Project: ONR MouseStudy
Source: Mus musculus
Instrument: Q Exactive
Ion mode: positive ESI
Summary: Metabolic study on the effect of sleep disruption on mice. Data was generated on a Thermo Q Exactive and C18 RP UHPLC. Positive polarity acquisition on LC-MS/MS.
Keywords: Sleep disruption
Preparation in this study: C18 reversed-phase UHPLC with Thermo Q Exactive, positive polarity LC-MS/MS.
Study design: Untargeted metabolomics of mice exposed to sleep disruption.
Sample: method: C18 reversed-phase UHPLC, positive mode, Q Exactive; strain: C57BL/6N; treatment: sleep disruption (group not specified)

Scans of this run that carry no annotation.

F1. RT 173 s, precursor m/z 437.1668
# Product m/z	abundance [%]
70.066	3
72.081	71
84.081	4
86.097	3
89.060	3
348.086	4
349.070	11
366.098	10
378.098	100
379.101	25
420.144	84
421.148	24
437.163	24

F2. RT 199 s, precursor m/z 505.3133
# Product m/z	abundance [%]
81.070	48
95.086	91
105.070	54
107.086	73
119.086	48
133.101	76
145.101	66
147.117	58
159.117	98
161.133	73
173.133	100
175.111	59
175.149	48
185.133	51
187.148	60
457.295	48
469.296	55
505.312	53

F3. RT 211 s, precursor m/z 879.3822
# Product m/z	abundance [%]
72.081	4
145.028	22
177.055	100
178.058	7
248.129	5
291.064	7
323.091	28
324.095	5
411.192	6
422.160	3
439.186	19
440.192	4
615.234	6

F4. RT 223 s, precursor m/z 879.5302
# Product m/z	abundance [%]
159.117	4
177.055	5
199.148	3
213.164	7
227.179	3
241.195	4
319.241	3
337.252	4
351.086	4
355.263	100
356.267	21
373.274	57
374.277	12

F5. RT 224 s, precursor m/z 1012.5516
# Product m/z	abundance [%]
213.164	3
337.252	4
355.263	100
356.267	27
373.274	84
374.277	25
375.282	3
391.283	6
408.311	19
409.314	6
413.266	4
426.321	4

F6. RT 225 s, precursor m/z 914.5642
# Product m/z	abundance [%]
159.117	3
213.164	5
337.253	5
355.263	100
356.267	25
373.274	91
374.277	23
391.284	5
408.311	10
